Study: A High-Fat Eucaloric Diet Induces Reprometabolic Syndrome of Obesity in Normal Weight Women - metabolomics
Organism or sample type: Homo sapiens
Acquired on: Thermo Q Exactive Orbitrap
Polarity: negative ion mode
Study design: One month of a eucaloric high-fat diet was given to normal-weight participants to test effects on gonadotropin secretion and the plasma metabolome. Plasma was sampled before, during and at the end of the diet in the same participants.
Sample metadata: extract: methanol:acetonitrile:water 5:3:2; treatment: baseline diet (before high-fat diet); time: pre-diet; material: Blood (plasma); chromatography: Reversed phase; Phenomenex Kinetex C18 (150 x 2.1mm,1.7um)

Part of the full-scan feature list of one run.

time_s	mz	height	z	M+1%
216	144.019	2.5e5	-	-
216	158.035	2.2e5	-	-
216	249.089	2.1e5	-	-
216	171.030	2.0e5	-	-
216	135.019	2.0e5	-	-
216	168.031	1.8e5	-	-
216	189.041	1.8e5	-	-
216	114.008	1.7e5	-	-
216	142.015	1.4e5	-	-
216	160.014	9.2e4	-	-
216	139.025	8.8e4	-	-
216	129.032	6.3e4	-	-
217	150.049	7.3e4	-	-
217	303.112	1.4e5	-	-
217	239.069	1.1e5	-	-
217	185.070	1.0e5	-	-
217	280.096	9.8e4	-	-
217	246.100	9.0e4	-	-
217	147.038	7.4e4	-	-
218	197.057	3.4e5	-	-
218	305.127	2.6e5	-	-
218	106.045	2.2e5	-	-
218	224.069	1.8e5	-	-
218	77.013	1.2e5	-	-
218	129.019	9.0e4	-	-
218	311.296	7.6e4	-	-
218	240.108	7.0e4	-	-
218	534.354	6.5e4	-	-
218	101.034	6.5e4	-	-
218	102.008	2.8e5	-	-
219	98.011	1.3e5	-	-
219	82.016	1.1e5	-	-
219	109.998	1.0e5	-	-
219	173.057	4.0e5	-	-
219	228.100	4.0e5	-	-
219	158.054	3.2e5	-	-
219	278.116	2.7e5	-	-
219	276.100	2.4e5	-	-
219	119.043	2.4e5	-	-
219	253.096	2.2e5	-	-
219	185.046	2.0e5	-	-
219	120.043	1.9e5	-	-
219	209.058	1.9e5	-	-
219	214.084	1.7e5	-	-
219	268.096	1.6e5	-	-
219	236.069	1.1e5	-	-
219	295.106	9.8e4	-	-
219	109.022	8.8e4	-	-
219	259.095	8.7e4	-	-
219	192.052	8.1e4	-	-
219	66.016	7.8e4	-	-
219	334.154	7.0e4	-	-
219	140.024	1.2e5	-	-
219	201.052	9.7e4	-	-
220	121.022	7.7e4	-	-
220	176.057	3.1e5	-	-
220	85.003	2.7e5	-	-
220	108.032	2.6e5	-	-
220	121.998	1.8e5	-	-
220	93.019	1.5e5	-	-
220	83.026	9.5e4	-	-
220	242.080	9.5e4	-	-
220	175.073	7.7e4	-	-
220	209.083	6.8e4	-	-
220	265.104	6.3e4	-	-
220	277.004	5.8e4	-	-
220	131.009	1.9e5	-	-
220	108.046	1.7e5	-	-
220	321.122	6.8e4	-	-
221	299.099	8.5e4	-	-
221	128.009	1.1e5	-	-
221	200.077	7.3e4	-	-
221	248.080	9.8e4	-	-
222	157.015	1.2e5	-	-
222	183.030	1.1e5	-	-
222	201.041	6.8e4	-	-
222	118.023	6.6e4	-	-
222	248.069	6.2e4	-	-
222	133.014	3.7e5	-	-
222	145.014	3.6e5	-	-
222	165.041	2.3e5	-	-
222	121.014	2.1e5	-	-
222	172.026	1.9e5	-	-
222	213.053	1.8e5	-	-
222	123.038	1.6e5	-	-
222	142.015	1.4e5	-	-
222	130.027	1.4e5	-	-
222	161.009	1.2e5	-	-
222	171.041	1.2e5	-	-
222	117.027	1.2e5	-	-
222	160.025	1.2e5	-	-
222	163.025	3.9e5	-	-
222	186.041	3.7e5	-	-
222	84.008	3.5e5	-	-
222	185.057	3.1e5	-	-
222	109.003	2.2e5	-	-
222	214.092	2.1e5	-	-
222	96.019	1.6e5	-	-
222	218.068	1.4e5	-	-
222	141.029	1.3e5	-	-
222	192.088	1.2e5	-	-
222	140.009	1.1e5	-	-
222	149.009	1.1e5	-	-
222	124.998	1.1e5	-	-
222	140.939	1.1e5	-	-
222	106.047	9.2e4	-	-
222	109.014	8.8e4	-	-
222	129.019	8.1e4	-	-
222	154.025	6.1e4	-	-
223	106.003	2.2e5	-	-
223	93.027	1.9e5	-	-
223	121.003	1.5e5	-	-
223	128.024	1.2e5	-	-
223	195.042	8.7e4	-	-
223	98.011	7.8e4	-	-
223	158.059	7.2e4	-	-
223	106.070	1.0e5	-	-
223	189.097	7.6e4	-	-
223	166.025	7.2e4	-	-
223	156.944	2.2e5	-	-
223	205.966	1.5e5	-	-
223	262.085	1.1e5	-	-
223	213.097	1.0e5	-	-
223	211.081	9.8e4	-	-
223	159.942	8.8e4	-	-
223	160.087	8.5e4	-	-
223	148.087	6.7e4	-	-
223	258.100	6.5e4	-	-
223	132.922	1.7e5	-	-
223	151.050	1.7e5	-	-
223	201.957	1.1e5	-	-
223	83.000	9.0e4	-	-
223	174.933	8.9e4	-	-
223	297.153	7.7e4	-	-
223	273.111	5.9e4	-	-
224	182.950	1.9e5	-	-
224	176.065	8.8e4	-	-
224	206.076	8.3e4	-	-
224	246.100	7.9e4	-	-
224	137.046	3.9e5	-	-
224	137.034	2.8e5	-	-
224	178.066	1.2e5	-	-
224	84.021	1.2e5	-	-
224	185.074	1.0e5	-	-
224	236.094	8.7e4	-	-
224	106.051	8.7e4	-	-
224	259.095	8.5e4	-	-
224	271.095	8.4e4	-	-
224	262.988	8.3e4	-	-
224	215.093	8.1e4	-	-
224	107.046	7.7e4	-	-
224	346.993	3.6e5	-	-
224	885.550	3.2e5	-	-
224	112.014	1.0e5	-	-
224	139.061	8.8e4	-	-
224	76.986	8.1e4	-	-
225	87.839	1.0e5	-	-
225	106.028	8.9e4	-	-
225	288.073	1.9e5	-	-
225	194.049	1.8e5	-	-
225	467.287	7.9e4	-	-
225	795.576	6.4e4	-	-
225	700.529	2.0e5	1	46
225	922.492	1.5e5	1	57
225	890.465	1.3e5	1	52
225	87.951	7.4e4	-	-
225	866.466	6.0e4	-	-
225	403.325	5.8e4	-	-
225	473.385	5.7e4	-	-
226	722.514	2.7e5	1	45
226	595.495	2.4e5	1	41
226	168.077	8.9e4	-	-
226	752.560	8.0e4	-	-
226	871.691	5.8e4	-	-
226	816.578	3.1e5	1	47
226	890.593	3.1e5	1	52
226	840.576	1.9e5	1	39
226	792.579	1.8e5	1	50
226	87.839	1.7e5	-	-
226	724.528	1.1e5	-	-
226	842.591	8.1e4	-	-
226	740.524	7.1e4	-	-
226	714.509	6.8e4	-	-
226	83.171	4.4e4	-	-
226	826.562	2.3e5	1	55
226	238.913	3.2e4	-	-
227	876.577	4.0e5	1	50
227	285.083	4.0e5	-	-
227	256.846	3.2e5	-	-
227	778.561	2.9e5	1	39
227	351.203	2.0e5	-	-
227	102.955	1.4e5	-	-
227	94.509	1.2e5	-	-
227	858.526	9.6e4	-	-
227	164.034	9.1e4	-	-
227	201.906	7.7e4	-	-
227	185.915	7.6e4	-	-
227	257.847	6.8e4	-	-
227	174.886	6.7e4	-	-
227	207.105	6.6e4	-	-
227	94.620	6.2e4	-	-
227	180.972	4.0e5	-	-
227	91.002	4.0e5	-	-
227	173.056	2.8e5	-	-
227	201.088	2.3e5	-	-
227	747.567	2.3e5	-	-
227	210.044	2.0e5	-	-
227	918.549	1.9e5	1	62
227	316.948	1.6e5	-	-
227	524.279	1.3e5	1	24
227	480.310	1.2e5	-	-
227	145.923	1.1e5	-	-
227	252.903	9.8e4	-	-
227	129.975	9.8e4	-	-
227	634.335	9.4e4	-	-
227	470.152	8.4e4	-	-
227	105.018	8.1e4	-	-
227	102.018	7.8e4	-	-
227	320.891	7.6e4	-	-
227	274.886	6.4e4	-	-
227	342.873	6.1e4	-	-
227	167.020	5.8e4	-	-
227	130.050	5.2e4	-	-
227	102.931	4.5e4	-	-
227	344.980	4.3e4	-	-
227	144.066	4.0e4	-	-
227	168.988	3.5e4	-	-
227	924.497	3.1e4	-	-
228	196.022	3.2e5	-	-
228	262.976	2.2e5	-	-
228	101.932	2.0e5	-	-
228	116.034	1.7e5	-	-
228	387.115	1.6e5	-	-
228	330.964	1.4e5	-	-
228	159.040	1.0e5	-	-
228	98.938	9.8e4	-	-
228	154.995	9.2e4	-	-
228	185.056	8.8e4	-	-
228	341.109	7.9e4	-	-
228	117.054	6.6e4	-	-
228	142.928	6.5e4	-	-
228	202.046	5.6e4	-	-
228	216.062	5.0e4	-	-
228	142.050	4.7e4	-	-
228	564.331	3.1e5	1	32
228	128.958	2.0e5	-	-
228	134.046	1.5e5	-	-
228	342.000	8.9e4	-	-
228	538.316	7.7e4	-	-
228	461.965	7.2e4	-	-
228	189.016	5.8e4	-	-
228	189.058	3.9e4	-	-
228	266.919	3.8e4	-	-
228	347.003	3.2e5	-	-
228	588.331	2.6e5	1	36
228	155.990	2.5e5	-	-
228	71.012	2.0e5	-	-
228	172.997	1.4e5	-	-
228	478.294	1.1e5	-	-
228	636.351	1.0e5	-	-
228	476.279	9.1e4	-	-
228	170.006	8.3e4	-	-
228	203.082	7.6e4	-	-
228	932.564	7.3e4	1	63
228	650.366	7.0e4	-	-
228	276.992	6.7e4	-	-
228	506.325	6.2e4	-	-
228	810.530	6.0e4	-	-
228	221.081	4.7e4	-	-
228	84.989	4.6e4	-	-
228	92.727	4.4e4	-	-
228	401.131	4.0e4	-	-
228	858.680	3.3e4	-	-
228	481.313	3.0e4	-	-
229	348.001	2.9e5	-	-
229	578.347	2.6e5	-	-
229	142.974	1.8e5	-	-
229	786.530	1.1e5	1	49
229	348.998	1.1e5	-	-
229	209.004	9.5e4	-	-
229	748.569	9.1e4	-	-
229	856.512	6.9e4	-	-
229	223.020	5.7e4	-	-
229	528.310	4.1e4	-	-
229	648.351	4.1e4	-	-
229	652.384	3.8e4	-	-
229	664.383	3.8e4	-	-
229	351.998	3.7e4	-	-
229	156.990	2.3e5	-	-
229	182.950	4.8e4	-	-
229	602.347	2.9e5	1	36
229	761.582	1.9e5	1	41
229	115.039	1.9e5	-	-
229	198.931	7.9e4	-	-
229	137.023	7.6e4	-	-
229	871.691	5.7e4	-	-
229	114.948	5.5e4	-	-
229	131.070	5.4e4	-	-
229	115.002	5.3e4	-	-
229	638.278	4.3e4	-	-
229	164.071	4.2e4	-	-
229	160.024	4.0e4	-	-
229	176.894	3.8e4	-	-
229	112.003	2.9e4	-	-
230	272.883	1.7e5	-	-
230	192.911	1.5e5	-	-
230	165.018	1.4e5	-	-
230	156.944	1.3e5	-	-
230	241.092	9.8e4	-	-
230	157.086	8.2e4	-	-
230	552.332	7.0e4	-	-
230	640.293	6.5e4	-	-
230	217.046	5.8e4	-	-
230	638.368	4.1e4	-	-
230	303.961	4.1e4	-	-
230	299.045	3.9e4	-	-
230	666.400	3.7e4	-	-
230	129.054	1.8e5	-	-
230	213.085	8.3e4	-	-
230	187.119	5.8e4	-	-
230	171.047	5.3e4	-	-
230	114.055	5.2e4	-	-
230	236.977	4.9e4	-	-
230	99.007	4.6e4	-	-
230	201.113	3.3e4	-	-
230	131.081	3.4e5	-	-
230	127.050	2.2e5	-	-
230	88.039	9.0e4	-	-
230	143.070	7.8e4	-	-
230	241.144	7.3e4	-	-
230	178.965	6.1e4	-	-
230	138.970	4.5e4	-	-
230	302.964	4.1e4	-	-
230	305.198	3.9e4	-	-
230	175.079	3.8e4	-	-
230	93.000	3.1e4	-	-
231	500.279	2.8e5	1	26
231	299.099	1.9e5	-	-
231	344.006	1.0e5	-	-
231	171.102	7.2e4	-	-
231	203.030	5.4e4	-	-
231	242.080	5.0e4	-	-
231	149.071	4.7e4	-	-
231	284.268	4.1e4	-	-
231	241.085	3.6e4	-	-
231	608.319	6.1e4	-	-
231	613.264	4.7e4	-	-
231	555.350	2.9e5	-	-
231	281.249	1.8e5	-	-
231	145.061	9.4e4	-	-
231	238.969	6.8e4	-	-
231	365.219	6.1e4	-	-
231	237.089	5.2e4	-	-
231	253.217	4.6e4	-	-
231	229.084	3.9e4	-	-
231	180.066	3.4e4	-	-
232	162.066	3.1e5	-	-
232	149.046	2.6e5	-	-
232	172.062	2.1e5	-	-
232	198.078	1.9e5	-	-
232	81.044	1.7e5	-	-
232	142.040	1.6e5	-	-
232	111.055	1.4e5	-	-
232	90.008	1.3e5	-	-
232	135.066	1.3e5	-	-
232	174.078	1.2e5	-	-
232	213.090	1.2e5	-	-
232	94.040	1.1e5	-	-
232	201.135	1.1e5	-	-
232	158.046	1.0e5	-	-
232	196.062	7.3e4	-	-
232	143.035	7.3e4	-	-
232	201.957	6.0e4	-	-
232	129.045	5.9e4	-	-
232	94.003	5.7e4	-	-
232	170.046	5.7e4	-	-
232	149.082	5.5e4	-	-
232	197.083	5.1e4	-	-
232	199.073	4.9e4	-	-
232	243.100	4.7e4	-	-
232	170.072	4.3e4	-	-
232	227.105	4.1e4	-	-
232	297.244	3.8e4	-	-
232	174.933	1.2e5	-	-
232	215.009	9.3e4	-	-
232	184.062	9.2e4	-	-
232	211.919	9.1e4	-	-
232	122.071	8.6e4	-	-
232	176.082	7.4e4	-	-
232	171.498	4.1e4	-	-
232	232.869	1.1e5	-	-
232	151.070	5.1e4	-	-
232	123.038	4.6e4	-	-
232	211.073	4.3e4	-	-
232	339.928	4.2e4	-	-
232	217.073	3.8e4	-	-
233	103.002	1.4e5	-	-
233	612.262	1.1e5	-	-
233	116.070	6.3e4	-	-
233	622.334	5.4e4	-	-
